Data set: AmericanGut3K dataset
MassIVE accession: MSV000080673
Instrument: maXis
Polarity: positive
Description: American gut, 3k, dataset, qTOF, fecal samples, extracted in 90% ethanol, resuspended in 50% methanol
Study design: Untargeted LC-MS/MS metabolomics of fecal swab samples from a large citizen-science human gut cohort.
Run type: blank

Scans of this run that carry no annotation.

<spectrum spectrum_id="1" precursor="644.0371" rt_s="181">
<mz_array>602.024 641.009 243.941 314.949 455.997 522.479 618.000 145.012 439.953 603.924 640.752 178.996 336.132 545.966 351.068 313.220 373.965 477.988 542.014 620.760 366.830 580.838 202.984 248.896 325.032 548.985</mz_array>
<intensity_array>100 51 29 24 23 21 21 20 20 20 20 19 19 19 18 17 16 16 16 16 15 15 14 14 14 14</intensity_array>
</spectrum>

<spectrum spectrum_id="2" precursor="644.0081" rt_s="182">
<mz_array>644.007 640.991 602.026 582.028 603.024 339.055 558.176 433.338 641.521 287.945 275.112 303.189 641.302 358.887 583.021 563.014 582.733 470.905 600.822 440.973 455.989 245.927 373.950 637.967 336.873 527.153 584.344 634.242</mz_array>
<intensity_array>100 20 16 10 10 10 10 9 9 9 9 8 8 8 8 7 7 6 6 6 6 6 6 6 6 6 6 6</intensity_array>
</spectrum>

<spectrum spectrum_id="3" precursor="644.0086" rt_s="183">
<mz_array>644.010 641.003 601.983 602.020 316.942 641.324 607.934 372.046 432.786 487.697 587.248 360.776 554.721 375.947 479.293 560.950 618.875 430.157 530.988 619.050 641.501 361.270 80.947 439.981 525.459 406.912 455.992 613.777</mz_array>
<intensity_array>100 18 11 10 7 7 7 6 6 6 6 6 6 6 6 6 6 5 5 5 5 5 5 5 4 4 4 4</intensity_array>
</spectrum>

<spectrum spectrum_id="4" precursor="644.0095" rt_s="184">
<mz_array>644.007 641.001 602.026 641.514 512.835 508.855 602.356 622.415 386.021 275.119 601.961 526.918 617.967 523.481 641.722 288.019 385.092 408.094 641.686 623.015 442.895 501.162 606.855 642.333 269.968 350.942 410.849 415.965</mz_array>
<intensity_array>100 45 16 13 10 10 10 9 8 8 8 7 7 6 6 6 6 6 6 6 5 5 5 5 5 5 5 5</intensity_array>
</spectrum>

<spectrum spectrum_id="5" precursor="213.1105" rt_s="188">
<mz_array>213.109 188.921 196.908 137.094 193.105 201.911 158.021 125.975 195.125 209.090 197.115 207.021 143.997</mz_array>
<intensity_array>100 12 10 10 9 9 8 7 7 7 6 5 5</intensity_array>
</spectrum>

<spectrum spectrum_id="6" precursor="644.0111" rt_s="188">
<mz_array>644.016 602.017 641.015 296.926 212.913 236.957 640.911 538.915 243.948 302.921 248.955 395.961 479.829 591.435 254.923 325.101 601.126 453.905 579.951 538.138 641.307 417.796 498.024 424.822</mz_array>
<intensity_array>100 30 19 11 10 10 9 9 8 8 7 7 7 7 6 6 6 6 6 6 6 5 5 5</intensity_array>
</spectrum>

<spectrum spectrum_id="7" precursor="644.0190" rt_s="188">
<mz_array>644.012 641.009 602.015 302.948 145.009 530.964 330.163 450.948 430.817 349.016 531.051 174.993 520.004 443.132 582.018 607.848 578.971 329.950 362.854 391.980 598.834 603.027 374.838 302.795 558.751 306.927 521.998 583.725</mz_array>
<intensity_array>100 25 15 10 10 9 9 9 8 8 8 7 7 7 7 7 6 6 6 6 6 6 6 5 5 5 5 5</intensity_array>
</spectrum>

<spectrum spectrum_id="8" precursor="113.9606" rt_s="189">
<mz_array>113.963 90.947 108.959 100.944 74.935 88.951</mz_array>
<intensity_array>100 68 33 20 11 10</intensity_array>
</spectrum>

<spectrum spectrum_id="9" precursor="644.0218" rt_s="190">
<mz_array>640.995 540.285 565.896 602.021 424.988 641.529 442.880 560.770 579.985 498.004 332.943 600.818 603.023 304.089 414.964 590.980 541.999 452.869 622.020 522.038 602.888 637.971 494.877 520.004 570.715 285.001 455.979</mz_array>
<intensity_array>100 85 75 71 69 69 62 62 56 50 48 48 48 46 44 44 42 40 40 38 38 38 35 35 35 33 33</intensity_array>
</spectrum>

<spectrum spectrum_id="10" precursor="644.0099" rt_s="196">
<mz_array>644.012 602.014 640.994 600.493 639.063 223.951 641.513 471.792 521.827 409.098 205.036 602.998 289.925 548.820 477.956 495.933 601.952 355.283 603.472 97.064 287.942 506.996 583.012 302.862 530.794 562.011 583.932 622.013</mz_array>
<intensity_array>100 21 10 8 7 7 7 7 6 6 6 6 6 6 6 6 6 5 5 5 5 4 4 4 4 4 4 4</intensity_array>
</spectrum>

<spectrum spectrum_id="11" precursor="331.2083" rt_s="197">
<mz_array>331.211 329.192 301.004 277.034 279.171 197.122 117.998 267.036 288.895 142.940 151.101 269.063 288.954 321.035 328.767</mz_array>
<intensity_array>100 10 4 4 3 3 2 2 2 2 2 2 2 2 2</intensity_array>
</spectrum>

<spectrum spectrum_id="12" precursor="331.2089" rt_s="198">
<mz_array>331.209 329.196 149.136 245.073 326.855 195.039 228.203 146.975 232.965 117.092 197.127 222.913 242.959 248.999 137.004 95.085 237.108 311.930 203.098</mz_array>
<intensity_array>100 11 4 2 2 2 2 2 2 2 2 2 2 2 2 1 1 1 1</intensity_array>
</spectrum>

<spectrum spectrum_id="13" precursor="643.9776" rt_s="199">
<mz_array>365.123 512.720 572.940 633.137 212.918 220.889 634.591 534.981 584.912 272.970 542.009 306.945 338.961 354.976 482.461 214.996 150.018 545.843 641.009 249.925 375.836 455.101 603.028 419.125 420.920 551.969 622.032</mz_array>
<intensity_array>100 80 80 71 68 68 66 61 61 56 56 54 54 54 54 51 49 46 46 44 44 44 44 41 41 41 41</intensity_array>
</spectrum>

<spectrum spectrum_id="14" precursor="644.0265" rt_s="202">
<mz_array>356.218 602.038 204.973 391.976 446.704 641.001 300.963 247.919 440.897 641.749 505.174 344.987 494.819 577.504 173.082 488.976 352.888 479.994 610.820 404.039 517.078 591.929 310.131 409.498 531.099 603.027 628.907 542.028</mz_array>
<intensity_array>100 93 84 84 77 70 67 65 65 65 63 60 58 58 56 56 53 53 53 51 49 49 47 47 47 47 47 44</intensity_array>
</spectrum>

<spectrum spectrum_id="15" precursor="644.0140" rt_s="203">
<mz_array>644.014 640.992 586.078 641.706 481.040 341.237 601.165 425.182 641.505 583.018 518.000 561.943 602.050 540.198 584.780 332.834 577.971 620.967 240.008 641.067 640.476 340.193 549.022 222.934 290.918 605.791 542.966 604.925</mz_array>
<intensity_array>100 19 17 11 11 10 10 10 10 9 9 9 9 8 8 8 8 7 7 7 7 6 6 6 6 6 5 5</intensity_array>
</spectrum>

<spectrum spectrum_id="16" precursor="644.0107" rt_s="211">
<mz_array>644.011 641.024 602.054 413.466 339.894 602.021 167.072 478.203 272.942 551.991 305.030 337.198 172.968 548.971 133.088 298.964 591.765 611.758 612.825 141.930 248.920 349.784 206.024 483.010 563.005 258.930 455.980 275.931</mz_array>
<intensity_array>100 22 12 9 8 8 7 7 7 7 6 6 6 6 6 6 6 6 6 6 5 5 5 5 5 5 5 5</intensity_array>
</spectrum>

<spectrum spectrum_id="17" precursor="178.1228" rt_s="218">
<mz_array>178.125 119.048 146.597 134.956</mz_array>
<intensity_array>100 15 13 5</intensity_array>
</spectrum>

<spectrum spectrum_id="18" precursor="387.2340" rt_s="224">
<mz_array>387.234 367.026 345.868 224.890 251.913 347.263 358.941 228.034 330.009 385.009 314.940 368.276</mz_array>
<intensity_array>100 24 12 12 12 10 10 10 10 9 8 8</intensity_array>
</spectrum>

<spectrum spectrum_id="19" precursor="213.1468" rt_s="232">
<mz_array>213.148 131.931 170.960 190.000 96.088 174.977 190.927 150.949 155.893 172.940 195.112 95.050 191.920 172.004</mz_array>
<intensity_array>100 11 11 10 10 10 9 7 6 6 6 6 6 5</intensity_array>
</spectrum>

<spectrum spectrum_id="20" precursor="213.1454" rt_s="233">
<mz_array>213.145 210.096 198.924 95.086 203.137 209.066 167.948 153.167 195.125 194.002 149.938 195.971 131.929 85.113</mz_array>
<intensity_array>100 15 11 9 9 9 8 8 8 7 6 5 5 5</intensity_array>
</spectrum>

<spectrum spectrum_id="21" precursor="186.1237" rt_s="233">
<mz_array>163.117 127.095 181.127 89.042 162.001 107.050 145.099 145.930 99.061 165.081</mz_array>
<intensity_array>100 23 14 9 6 6 6 6 5 5</intensity_array>
</spectrum>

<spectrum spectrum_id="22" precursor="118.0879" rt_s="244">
<mz_array>118.086 117.065 117.954</mz_array>
<intensity_array>100 10 5</intensity_array>
</spectrum>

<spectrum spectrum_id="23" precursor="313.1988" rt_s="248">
<mz_array>313.199 279.916 174.909 295.085 193.063 226.084 185.024 192.911 311.204 245.070 294.310 286.099 291.112</mz_array>
<intensity_array>100 15 11 10 7 6 6 6 5 5 5 5 5</intensity_array>
</spectrum>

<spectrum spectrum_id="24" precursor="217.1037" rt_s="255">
<mz_array>217.104 215.093 155.971 192.970 151.944 176.925</mz_array>
<intensity_array>100 21 8 7 6 5</intensity_array>
</spectrum>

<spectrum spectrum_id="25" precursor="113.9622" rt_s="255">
<mz_array>113.964 90.946 100.944 79.022</mz_array>
<intensity_array>100 61 13 9</intensity_array>
</spectrum>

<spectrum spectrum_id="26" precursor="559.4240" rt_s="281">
<mz_array>117.092 541.394 559.424 175.136 229.979 118.093 197.115 187.031 541.346 172.952 292.218 409.306 387.201 396.821 483.344 498.906 557.270 157.989 502.878 386.885 542.404 233.179 425.288 540.009 430.914 523.405</mz_array>
<intensity_array>100 55 33 30 18 17 15 13 13 12 12 12 12 12 12 12 12 11 11 11 11 10 10 10 10 10</intensity_array>
</spectrum>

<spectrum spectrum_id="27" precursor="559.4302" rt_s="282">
<mz_array>117.093 175.132 541.402 233.174 233.004 542.417 125.095 323.024 331.218 515.280 292.197 176.141 349.248 532.873 533.016 335.030 321.243 451.161 484.345 557.123 449.149 536.931 556.364 356.883 99.082 307.218 404.849 404.944</mz_array>
<intensity_array>100 88 60 55 25 24 23 23 23 23 22 21 21 20 18 18 16 16 16 15 14 14 14 13 12 12 12 12</intensity_array>
</spectrum>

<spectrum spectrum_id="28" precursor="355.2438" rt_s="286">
<mz_array>355.240 284.808 199.125 272.877 321.726 303.000 325.039 336.871 353.193 314.204</mz_array>
<intensity_array>100 12 9 8 8 6 5 5 5 5</intensity_array>
</spectrum>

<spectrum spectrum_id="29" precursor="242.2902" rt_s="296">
<mz_array>242.285 241.236 241.158</mz_array>
<intensity_array>100 7 5</intensity_array>
</spectrum>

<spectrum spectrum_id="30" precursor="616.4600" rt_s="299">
<mz_array>540.003 247.933 245.936 393.973 246.923 475.992 415.971 227.930 267.942 477.985 265.943 331.956 616.455 210.923 243.942 349.967 289.941 413.974 212.920 287.945 274.937 351.958 455.984 558.021 311.955 241.947 269.938 373.960</mz_array>
<intensity_array>100 94 84 76 68 67 64 62 62 56 54 53 52 49 48 48 46 46 45 45 44 44 43 39 38 37 37 35</intensity_array>
</spectrum>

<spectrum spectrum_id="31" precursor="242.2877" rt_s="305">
<mz_array>242.287 85.106 133.047 184.973 229.118</mz_array>
<intensity_array>100 14 8 7 5</intensity_array>
</spectrum>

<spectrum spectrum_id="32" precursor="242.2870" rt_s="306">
<mz_array>242.285 135.115 86.096 144.107 225.179 134.958</mz_array>
<intensity_array>100 7 7 5 4 4</intensity_array>
</spectrum>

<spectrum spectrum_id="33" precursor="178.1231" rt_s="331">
<mz_array>178.121 137.967 119.050 133.103</mz_array>
<intensity_array>100 11 7 6</intensity_array>
</spectrum>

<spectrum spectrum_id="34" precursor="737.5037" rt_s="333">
<mz_array>737.507 299.932 606.963 573.006 735.483 254.885 548.763 426.158 603.784 679.030 517.099 381.011 392.016 649.484 735.004 102.101 604.110 691.749 204.019 655.986 687.098 690.100 465.187 625.005 672.074 734.725 455.009 672.889</mz_array>
<intensity_array>100 5 5 5 5 4 4 4 4 4 4 3 3 3 3 3 3 3 3 3 3 3 3 3 3 3 2 2</intensity_array>
</spectrum>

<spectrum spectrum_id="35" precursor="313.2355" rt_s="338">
<mz_array>313.236 169.163 223.063 249.026 261.949 254.936 113.096 185.160 228.953 147.120 235.176 235.887 95.086 253.218 213.127</mz_array>
<intensity_array>100 12 10 10 10 9 8 7 7 7 7 7 6 6 5</intensity_array>
</spectrum>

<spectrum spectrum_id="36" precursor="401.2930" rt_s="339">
<mz_array>357.000 115.960 346.994 399.247 246.865 119.957 393.775 227.900 157.016 187.037 394.850 378.017 172.951 142.943 116.970 271.129 133.970 276.063 339.213</mz_array>
<intensity_array>100 96 89 87 70 60 60 53 51 51 51 49 47 45 42 36 32 32 32</intensity_array>
</spectrum>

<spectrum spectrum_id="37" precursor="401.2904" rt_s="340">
<mz_array>401.287 357.002 399.243 358.730 361.202 209.969 381.245 167.929 349.222 115.954 280.910 246.917 254.933 274.932 326.778 335.849 287.948 222.965</mz_array>
<intensity_array>100 20 12 10 8 7 7 6 6 6 6 5 5 5 5 5 5 4</intensity_array>
</spectrum>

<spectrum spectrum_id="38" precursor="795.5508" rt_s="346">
<mz_array>795.546 729.924 747.954 561.719 125.035 752.960 563.639 597.678 627.026 526.991 710.688 792.572 264.938 631.063 688.981 276.003 410.898 697.410 348.014 495.126 354.205 536.918 731.918 768.969 465.918 791.581</mz_array>
<intensity_array>100 22 9 9 8 7 7 7 7 6 6 6 5 5 5 5 5 5 5 5 5 4 4 4 4 4</intensity_array>
</spectrum>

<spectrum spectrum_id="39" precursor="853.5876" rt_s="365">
<mz_array>853.591 483.263 622.037 516.919 851.439 526.261 418.255 851.072 570.988 646.975 464.985 294.960 486.826 392.147 808.987 850.642 739.116</mz_array>
<intensity_array>100 7 7 7 7 6 6 6 5 5 5 4 4 4 4 4 4</intensity_array>
</spectrum>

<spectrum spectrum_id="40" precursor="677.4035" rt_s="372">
<mz_array>677.408 631.389 285.254 622.009 223.129 675.141 127.016 362.234 573.348 139.071 135.005 203.057 362.811 433.028 469.314 539.964 594.731 476.972 477.241 580.515 348.158 478.771 560.772 156.979</mz_array>
<intensity_array>100 16 16 14 9 8 8 7 7 7 7 7 7 7 7 7 6 6 6 5 5 5 5 5</intensity_array>
</spectrum>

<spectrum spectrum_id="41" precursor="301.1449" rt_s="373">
<mz_array>301.142 282.281 77.006 281.240 164.932 110.073 228.215 299.313 141.090 253.073 97.065</mz_array>
<intensity_array>100 15 11 9 8 8 7 7 6 6 5</intensity_array>
</spectrum>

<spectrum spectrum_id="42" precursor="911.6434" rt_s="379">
<mz_array>911.631 283.266 254.838 478.323 890.626 131.055 443.113 461.239 388.908 907.672 274.840 336.255 793.067 769.387 333.011 506.348 532.074 659.016</mz_array>
<intensity_array>100 15 10 10 10 9 8 8 7 7 7 7 7 6 6 6 5 5</intensity_array>
</spectrum>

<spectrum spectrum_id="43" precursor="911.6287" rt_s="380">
<mz_array>911.634 451.284 614.702 213.979 215.958 244.900 907.720 367.273 611.831 546.070 385.203 830.878 908.710 359.980 892.658 902.599 458.083 744.829 908.538 630.754</mz_array>
<intensity_array>100 8 8 7 6 6 6 6 6 6 5 5 5 5 5 5 4 4 4 4</intensity_array>
</spectrum>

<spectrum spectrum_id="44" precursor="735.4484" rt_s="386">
<mz_array>735.450 689.465 87.045 690.471 689.428 198.090 474.281 89.061 457.241 123.119 587.939 688.791 703.695 574.365 670.621 437.160 446.968 206.125 431.232 733.287 484.849</mz_array>
<intensity_array>100 14 13 12 11 10 10 9 9 8 7 7 7 6 6 6 6 6 6 6 5</intensity_array>
</spectrum>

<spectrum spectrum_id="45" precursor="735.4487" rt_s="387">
<mz_array>735.448 631.400 689.444 85.107 133.090 173.078 732.491 585.399 241.101 567.060 313.005 439.021 733.506 622.030 649.030 691.395 731.475 457.140 651.318 319.225</mz_array>
<intensity_array>100 9 8 7 7 6 6 5 5 5 5 4 4 4 4 4 4 4 4 4</intensity_array>
</spectrum>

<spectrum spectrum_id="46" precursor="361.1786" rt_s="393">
<mz_array>361.176 327.275 144.862 133.969 96.026 224.883 272.872 341.253 176.935 164.928 284.902</mz_array>
<intensity_array>100 17 11 9 8 8 8 8 7 5 5</intensity_array>
</spectrum>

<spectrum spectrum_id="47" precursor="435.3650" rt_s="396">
<mz_array>98.984 198.035 116.988 288.862 417.006 415.267 421.343 318.129 397.028 299.126 332.220 183.014 115.957 372.688 180.972 304.218 355.185 392.277</mz_array>
<intensity_array>100 12 12 9 8 8 7 7 7 6 6 6 6 6 5 5 5 5</intensity_array>
</spectrum>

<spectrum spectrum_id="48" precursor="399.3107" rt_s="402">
<mz_array>399.310 313.039 339.063 207.116 389.223 294.160 353.953 395.476 137.045 214.932 387.017 166.947 256.814 343.220 367.001 133.973 359.010 380.367 397.320</mz_array>
<intensity_array>100 11 10 8 8 7 7 7 6 6 6 6 6 6 5 5 5 5 4</intensity_array>
</spectrum>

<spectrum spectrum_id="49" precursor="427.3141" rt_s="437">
<mz_array>324.820 81.072 389.953 121.027 425.220 425.293 141.929 424.349</mz_array>
<intensity_array>100 89 76 70 54 51 49 46</intensity_array>
</spectrum>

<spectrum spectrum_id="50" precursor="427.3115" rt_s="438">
<mz_array>311.304 202.027 318.915 364.234 385.748 411.282 263.197 266.819 424.114 425.281 239.197 342.983 375.295 91.051 362.922 247.163 324.331 369.215 425.325</mz_array>
<intensity_array>100 88 79 79 79 76 71 68 68 68 62 62 62 59 56 53 53 50 47</intensity_array>
</spectrum>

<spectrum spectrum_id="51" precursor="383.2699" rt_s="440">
<mz_array>381.320 111.038 282.280 189.162 257.114 75.027 143.007 380.759 182.162 263.243 169.045 354.362</mz_array>
<intensity_array>100 76 71 66 61 56 56 56 51 49 46 39</intensity_array>
</spectrum>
